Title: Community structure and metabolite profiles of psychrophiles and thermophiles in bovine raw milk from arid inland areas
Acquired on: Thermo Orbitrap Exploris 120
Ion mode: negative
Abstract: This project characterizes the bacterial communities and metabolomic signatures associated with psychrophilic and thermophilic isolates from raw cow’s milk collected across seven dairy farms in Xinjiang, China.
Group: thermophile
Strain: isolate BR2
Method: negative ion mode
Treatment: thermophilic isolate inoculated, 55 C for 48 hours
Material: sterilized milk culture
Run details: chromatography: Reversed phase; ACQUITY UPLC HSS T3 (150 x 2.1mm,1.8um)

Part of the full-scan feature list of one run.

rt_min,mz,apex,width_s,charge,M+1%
6.81,604.4818,1.6e5,14,-,-
6.81,747.5681,1.5e5,15,-,-
6.81,726.5081,1.2e5,4,-,-
6.81,284.2684,1.1e5,16,-,-
6.81,753.4964,1.8e5,10,-,-
6.81,470.2147,1.6e5,20,-,-
6.81,983.2175,1.4e5,3,-,-
6.81,465.4324,1.2e5,7,-,-
6.81,405.0903,1.2e5,10,-,-
6.81,639.1230,1.1e5,3,-,-
6.81,813.3391,1.0e5,10,-,-
6.81,955.1872,9.9e4,2,-,-
6.82,112.9860,1.3e5,7,-,-
6.82,756.5932,1.3e5,11,-,-
6.82,419.0523,1.3e5,3,-,-
6.82,651.2730,1.2e5,1,-,-
6.82,641.2017,1.1e5,6,-,-
6.82,909.1216,1.0e5,5,-,-
6.82,576.1873,1.2e5,11,-,-
6.83,670.4564,1.8e5,10,-,-
6.83,639.5227,1.8e5,30,-,-
6.83,595.3887,1.7e5,5,-,-
6.83,277.1668,1.5e5,2,-,-
6.83,629.5215,1.1e5,1,-,-
6.83,887.5652,1.8e5,24,-,-
6.83,339.1402,1.8e5,1,-,-
6.83,954.7488,1.6e5,9,-,-
6.83,508.1056,1.3e5,4,-,-
6.83,786.5756,1.2e5,8,-,-
6.83,660.4997,1.2e5,13,-,-
6.83,674.3992,1.2e5,7,-,-
6.83,795.5981,1.1e5,4,-,-
6.83,689.4781,1.1e5,3,-,-
6.84,707.2832,1.8e5,16,-,-
6.84,618.4441,1.1e5,1,-,-
6.85,685.4836,1.7e5,17,-,-
6.85,700.1702,1.4e5,9,-,-
6.85,116.0721,1.2e5,4,-,-
6.85,657.1223,1.2e5,5,-,-
6.85,529.2904,9.3e4,4,-,-
6.85,625.4710,9.1e4,4,-,-
6.85,770.5789,1.4e5,7,-,-
6.85,632.3147,1.3e5,4,-,-
6.85,783.5935,1.2e5,4,-,-
6.85,683.5088,1.1e5,3,-,-
6.85,533.2295,1.4e5,13,-,-
6.85,834.5248,1.3e5,5,-,-
6.85,637.3982,1.2e5,2,-,-
6.86,446.2250,1.9e5,18,-,-
6.86,213.9644,1.1e5,3,-,-
6.86,688.4966,1.3e5,12,-,-
6.86,508.3516,1.0e5,2,-,-
6.87,833.6677,1.6e5,14,-,-
6.87,701.2365,1.5e5,3,-,-
6.87,327.2913,1.4e5,5,-,-
6.87,271.2289,1.0e5,4,-,-
6.87,603.3937,1.0e5,2,-,-
6.87,738.5086,1.6e5,18,-,-
6.87,768.5548,1.4e5,3,-,-
6.87,779.5675,1.4e5,4,-,-
6.87,812.3425,1.4e5,3,-,-
6.87,585.2998,1.3e5,6,-,-
6.87,973.1332,1.2e5,3,-,-
6.87,977.7409,1.2e5,3,-,-
6.87,698.5963,1.2e5,7,-,-
6.87,750.5418,1.0e5,4,-,-
6.87,843.5966,9.2e4,2,-,-
6.88,368.9775,1.4e5,10,-,-
6.88,711.4798,1.3e5,5,-,-
6.88,482.3348,1.1e5,5,-,-
6.88,621.2743,1.1e5,3,-,-
6.88,937.7172,1.4e5,3,-,-
6.88,132.8683,1.3e5,4,-,-
6.88,799.5789,1.2e5,3,-,-
6.88,817.5794,1.1e5,12,-,-
6.88,627.5413,1.0e5,3,-,-
6.89,823.5382,1.2e5,5,-,-
6.89,669.0867,1.1e5,3,-,-
6.89,938.5386,1.1e5,3,-,-
6.89,411.3853,1.1e5,3,-,-
6.89,406.3078,1.5e5,13,-,-
6.89,794.5505,1.5e5,8,-,-
6.89,172.9584,1.4e5,1,-,-
6.89,705.5061,1.3e5,3,-,-
6.89,795.5974,1.1e5,2,-,-
6.89,739.9781,1.1e5,5,-,-
6.90,462.0997,1.7e5,38,-,-
6.90,477.3263,1.4e5,2,-,-
6.90,884.6102,1.3e5,5,-,-
6.90,520.1789,1.3e5,20,-,-
6.91,987.7641,1.8e5,16,-,-
6.91,595.3894,1.7e5,3,-,-
6.91,856.6084,1.6e5,18,-,-
6.91,582.8833,1.4e5,7,-,-
6.91,888.6812,1.1e5,2,-,-
6.91,686.4786,1.8e5,18,-,-
6.91,862.5551,1.8e5,21,-,-
6.91,545.3293,1.4e5,8,-,-
6.91,368.9772,1.2e5,3,-,-
6.91,943.5703,1.2e5,5,-,-
6.92,284.2685,1.4e5,10,-,-
6.92,699.6361,1.2e5,3,-,-
6.92,770.5796,1.2e5,1,-,-
6.92,819.4145,1.1e5,3,-,-
6.92,682.5136,1.4e5,1,-,-
6.92,471.3858,1.2e5,3,-,-
6.93,371.2239,1.7e5,2,-,-
6.93,706.4765,1.7e5,4,-,-
6.93,800.5903,1.6e5,10,-,-
6.93,632.4592,1.5e5,2,-,-
6.93,822.3722,1.5e5,8,-,-
6.93,587.2586,1.2e5,3,-,-
6.93,931.6149,1.1e5,5,-,-
6.93,715.6304,1.3e5,6,-,-
6.93,729.5384,1.3e5,6,-,-
6.93,347.0119,1.1e5,3,-,-
6.94,990.7721,1.3e5,14,-,-
6.94,662.2793,1.3e5,4,-,-
6.94,716.1617,1.1e5,1,-,-
6.94,348.1749,8.5e4,2,-,-
6.94,835.5335,1.7e5,8,-,-
6.94,497.0757,1.5e5,9,-,-
6.94,874.5816,1.3e5,5,-,-
6.94,449.1354,1.3e5,4,-,-
6.94,773.4089,1.2e5,4,-,-
6.94,824.5818,1.2e5,1,-,-
6.94,837.5513,1.2e5,2,-,-
6.94,891.1745,1.2e5,3,-,-
6.94,768.5536,1.0e5,2,-,-
6.94,439.1055,9.5e4,1,-,-
6.95,739.9780,1.6e5,4,-,-
6.95,900.5394,1.4e5,4,-,-
6.95,516.2197,1.3e5,2,-,-
6.95,863.5641,1.1e5,7,-,-
6.95,745.6419,1.6e5,16,-,-
6.95,313.2759,1.3e5,6,-,-
6.95,272.9716,1.2e5,6,-,-
6.95,112.9860,1.1e5,4,-,-
6.95,783.5941,1.1e5,4,-,-
6.95,483.3295,1.6e5,17,-,-
6.95,545.4629,1.4e5,2,-,-
6.95,763.4036,1.3e5,7,-,-
6.95,589.1247,1.1e5,3,-,-
6.95,160.9360,9.9e4,2,-,-
6.95,745.3935,9.0e4,2,-,-
6.96,325.2182,1.8e5,4,-,-
6.96,482.3347,1.6e5,4,-,-
6.96,509.1713,1.6e5,3,-,-
6.96,675.3951,1.5e5,24,-,-
6.96,405.0903,1.4e5,14,-,-
6.96,698.3885,1.3e5,6,-,-
6.96,849.5986,1.3e5,1,-,-
6.96,932.7108,1.3e5,8,-,-
6.96,750.5406,1.3e5,4,-,-
6.96,955.1875,1.2e5,2,-,-
6.96,451.3108,1.2e5,3,-,-
6.96,239.0677,9.7e4,2,-,-
6.96,311.2602,1.8e5,9,-,-
6.96,699.9828,1.5e5,11,-,-
6.96,812.3424,1.4e5,5,-,-
6.96,410.2065,1.4e5,7,-,-
6.96,576.1869,1.3e5,6,-,-
6.96,771.3933,1.3e5,3,-,-
6.96,508.3516,1.3e5,3,-,-
6.96,464.1278,1.3e5,7,-,-
6.96,544.2817,1.3e5,9,-,-
6.96,569.3699,1.2e5,10,-,-
6.97,787.5513,1.3e5,4,-,-
6.97,719.3563,1.3e5,19,-,-
6.97,754.3724,1.2e5,2,-,-
6.97,620.2775,1.1e5,2,-,-
6.97,688.5310,9.5e4,3,-,-
6.97,730.5786,1.8e5,26,-,-
6.97,692.1389,1.8e5,22,-,-
6.97,722.5092,1.7e5,18,-,-
6.97,588.5126,1.7e5,14,-,-
6.97,770.5792,1.5e5,7,-,-
6.97,710.4718,1.4e5,4,-,-
6.97,411.3853,1.3e5,4,-,-
6.97,349.2418,1.1e5,3,-,-
6.97,513.2209,1.1e5,3,-,-
6.97,939.6706,9.7e4,1,-,-
6.98,524.3350,1.7e5,7,-,-
6.98,520.1788,1.4e5,3,-,-
6.98,762.5394,1.1e5,2,-,-
6.98,533.2292,9.3e4,2,-,-
6.98,539.0764,9.1e4,3,-,-
6.99,565.3616,1.4e5,7,-,-
6.99,932.5761,1.5e5,4,-,-
6.99,795.5050,1.3e5,14,-,-
6.99,293.1592,1.2e5,1,-,-
6.99,937.7166,1.2e5,4,-,-
7.00,529.1821,1.3e5,6,-,-
7.00,116.0721,1.2e5,3,-,-
7.00,898.7006,1.1e5,8,-,-
7.00,275.2025,1.1e5,1,-,-
7.00,597.1578,1.1e5,2,-,-
7.00,368.2815,1.6e5,1,-,-
7.00,764.5831,8.9e4,3,-,-
7.01,816.4462,1.5e5,15,-,-
7.01,585.2995,1.4e5,7,-,-
7.01,931.6158,1.3e5,3,-,-
7.01,660.4970,1.2e5,2,-,-
7.01,669.0873,1.1e5,5,-,-
7.01,622.1928,1.1e5,4,-,-
7.01,835.6189,1.3e5,3,-,-
7.01,545.3294,1.3e5,6,-,-
7.01,705.5050,1.1e5,2,-,-
7.01,939.6706,1.1e5,1,-,-
7.02,735.4807,1.6e5,8,-,-
7.02,897.5643,1.2e5,4,-,-
7.02,368.9774,1.2e5,6,-,-
7.02,634.4745,1.2e5,3,-,-
7.02,876.7118,1.1e5,3,-,-
7.03,700.1708,1.8e5,11,-,-
7.03,834.5234,1.2e5,7,-,-
7.03,479.3580,1.1e5,2,-,-
7.03,877.5101,1.8e5,35,-,-
7.03,649.0913,1.8e5,11,-,-
7.03,487.2518,1.6e5,4,-,-
7.03,742.6226,9.7e4,4,-,-
7.04,411.3853,1.2e5,6,-,-
7.04,410.2065,1.0e5,6,-,-
7.04,514.2712,1.5e5,3,-,-
7.04,698.3886,1.5e5,3,-,-
7.04,615.5127,1.5e5,9,-,-
7.04,406.3081,1.5e5,11,-,-
7.04,621.2747,1.4e5,9,-,-
7.04,951.5155,1.4e5,7,-,-
7.05,793.4895,1.7e5,12,-,-
7.05,482.3346,1.5e5,6,-,-
7.05,874.5801,1.5e5,3,-,-
7.05,397.3699,1.4e5,3,-,-
7.05,736.5245,1.2e5,4,-,-
7.05,632.1723,1.8e5,6,-,-
7.05,579.1449,1.7e5,24,-,-
7.05,698.5959,1.3e5,11,-,-
7.06,339.2006,1.8e5,25,-,-
7.06,954.7490,1.7e5,12,-,-
7.06,325.2185,1.7e5,1,-,-
7.06,763.4035,1.6e5,13,-,-
7.06,897.5645,1.4e5,1,-,-
7.06,519.0686,1.3e5,3,-,-
7.06,657.1951,1.3e5,1,-,-
7.06,799.5620,1.3e5,5,-,-
7.06,793.3987,1.2e5,3,-,-
7.06,713.3092,1.2e5,2,-,-
7.06,683.5082,1.1e5,2,-,-
7.06,697.2546,1.1e5,3,-,-
7.06,943.5708,1.8e5,1,-,-
7.06,599.5106,1.8e5,21,-,-
7.06,734.5081,1.6e5,5,-,-
7.06,643.3780,1.5e5,3,-,-
7.06,745.6417,1.5e5,4,-,-
7.06,588.3296,1.3e5,3,-,-
7.07,682.6015,1.7e5,25,-,-
7.07,933.5839,1.6e5,5,-,-
7.07,778.5644,1.5e5,11,-,-
7.08,519.2558,1.8e5,3,-,-
7.08,565.3620,1.7e5,9,-,-
7.08,698.3883,1.5e5,9,-,-
7.08,446.2250,1.5e5,7,-,-
7.08,837.5518,1.4e5,8,-,-
7.08,682.5127,1.4e5,2,-,-
7.08,789.1731,1.4e5,5,-,-
7.08,738.5398,1.3e5,1,-,-
7.09,955.5348,1.5e5,6,-,-
7.09,990.7715,1.4e5,5,-,-
7.09,745.3938,1.3e5,5,-,-
7.09,884.6088,1.7e5,19,-,-
7.09,327.1130,1.6e5,9,-,-
7.09,903.5928,1.3e5,16,-,-
7.10,957.5334,1.5e5,4,-,-
7.10,845.6774,1.3e5,4,-,-
7.10,575.1104,1.4e5,5,-,-
7.11,137.8923,1.7e5,11,-,-
7.11,622.1933,9.3e4,2,-,-
7.12,771.3934,1.7e5,11,-,-
7.12,755.6974,1.1e5,1,-,-
7.12,987.7640,1.8e5,8,-,-
7.12,915.7196,1.6e5,5,-,-
7.12,483.3292,1.5e5,7,-,-
7.12,649.0913,1.2e5,4,-,-
7.12,853.6235,1.1e5,2,-,-
7.13,497.0754,1.4e5,10,-,-
7.13,544.2818,1.4e5,3,-,-
7.13,662.2793,1.3e5,6,-,-
7.13,520.1786,1.4e5,7,-,-
7.13,686.4289,1.3e5,6,-,-
7.13,662.1460,1.3e5,3,-,-
7.14,117.9333,1.3e5,2,-,-
7.14,698.6324,1.7e5,6,-,-
7.14,213.9644,1.4e5,3,-,-
7.14,585.2995,1.4e5,10,-,-
7.14,643.3785,1.3e5,2,-,-
7.14,745.6419,1.3e5,4,-,-
7.14,256.2370,1.2e5,2,-,-
7.14,100.9262,1.1e5,3,-,-
7.15,712.4887,1.5e5,3,-,-
7.15,588.5117,1.4e5,4,-,-
7.15,112.9860,1.4e5,6,-,-
7.15,632.1717,1.4e5,3,-,-
7.15,779.2131,1.3e5,2,-,-
7.15,700.1702,1.3e5,3,-,-
7.15,791.2861,1.2e5,1,-,-
7.15,587.2586,1.1e5,3,-,-
7.15,685.4752,1.6e5,5,-,-
7.15,799.5598,1.3e5,3,-,-
7.15,104.5276,1.0e5,5,-,-
7.15,311.2962,1.0e5,2,-,-
7.16,641.2009,1.4e5,6,-,-
7.16,879.5593,1.3e5,6,-,-
7.16,777.3634,1.2e5,3,-,-
7.16,822.3718,1.4e5,15,-,-
7.17,391.2528,1.3e5,3,-,-
7.17,458.8511,1.8e5,15,-,-
7.17,409.2214,1.5e5,6,-,-
7.17,296.2685,1.2e5,3,-,-
7.17,125.9293,1.1e5,2,-,-
7.18,239.2024,1.8e5,5,-,-
7.18,674.3988,1.6e5,14,-,-
7.18,425.1979,1.5e5,5,-,-
7.18,731.4854,1.3e5,2,-,-
7.18,662.1448,1.3e5,3,-,-
7.18,670.6015,1.4e5,5,-,-
7.18,683.5080,1.4e5,5,-,-
7.19,160.9360,1.4e5,8,-,-
7.19,705.5064,1.3e5,3,-,-
7.19,472.8668,1.1e5,3,-,-
7.19,770.5243,1.8e5,2,-,-
7.19,508.3514,1.8e5,6,-,-
7.19,483.3291,1.7e5,4,-,-
7.19,576.1871,1.6e5,11,-,-
7.19,722.5086,1.6e5,12,-,-
7.19,895.3006,1.5e5,3,-,-
7.19,423.2684,1.5e5,5,-,-
7.19,990.7705,1.5e5,5,-,-
7.19,724.9895,1.5e5,2,-,-
7.19,382.2116,1.4e5,10,-,-
7.20,897.5650,1.7e5,9,-,-
7.20,787.5532,1.5e5,2,-,-
7.20,621.2747,1.5e5,3,-,-
7.20,910.5851,1.4e5,5,-,-
7.20,782.0985,1.3e5,3,-,-
7.20,527.3177,1.2e5,3,-,-
7.20,891.1748,1.1e5,3,-,-
7.20,738.5388,1.8e5,7,-,-
7.20,698.4854,1.7e5,3,-,-
7.20,789.1725,1.6e5,3,-,-
7.20,611.1162,1.4e5,2,-,-
7.20,657.1943,1.3e5,2,-,-
7.20,770.5801,1.3e5,3,-,-
7.21,674.3993,1.6e5,3,-,-
7.21,822.5824,1.3e5,2,-,-
7.21,207.0517,1.2e5,4,-,-
7.21,710.1684,1.4e5,3,-,-
7.22,493.0709,1.8e5,2,-,-
7.22,740.9845,1.4e5,2,-,-
7.22,928.7665,1.7e5,1,-,-
7.22,853.4780,1.6e5,3,-,-
7.22,447.0844,1.5e5,7,-,-
7.22,800.5493,1.5e5,5,-,-
7.22,112.9860,1.3e5,2,-,-
7.22,709.3267,1.3e5,3,-,-
7.22,762.5389,1.1e5,3,-,-
7.23,682.6014,1.7e5,3,-,-
7.23,698.6324,1.5e5,2,-,-
7.23,311.1697,1.5e5,11,-,-
7.23,632.1714,1.4e5,3,-,-
7.23,582.1432,1.0e5,2,-,-
7.23,846.1104,1.5e5,12,-,-
7.23,939.5365,1.5e5,5,-,-
7.23,974.1352,1.5e5,6,-,-
7.23,730.4717,1.4e5,2,-,-
7.23,693.1250,9.4e4,2,-,-
7.24,213.9644,1.7e5,6,-,-
7.24,473.3682,1.2e5,3,-,-
7.24,817.5745,1.1e5,3,-,-
7.24,745.6424,1.7e5,2,-,-
7.24,772.5424,1.6e5,6,-,-
7.25,700.6098,1.7e5,4,-,-
7.25,125.9293,1.3e5,4,-,-
7.25,521.4957,1.3e5,2,-,-
7.25,984.5447,1.6e5,14,-,-
7.25,740.5248,1.2e5,2,-,-
7.25,686.4295,1.8e5,5,-,-
7.25,339.2337,1.7e5,2,-,-
7.25,873.6411,1.4e5,8,-,-
7.25,641.2012,1.4e5,5,-,-
7.25,520.1792,1.3e5,5,-,-
7.25,719.3562,1.2e5,7,-,-
7.26,117.9333,1.4e5,7,-,-
7.26,284.2684,1.4e5,5,-,-
7.27,529.1820,1.8e5,13,-,-
7.27,763.4030,1.7e5,12,-,-
7.27,620.2788,1.6e5,6,-,-
7.27,779.2143,1.6e5,4,-,-
7.27,977.7404,1.3e5,4,-,-
7.27,944.5731,1.2e5,3,-,-
7.27,171.1032,1.7e5,2,-,-
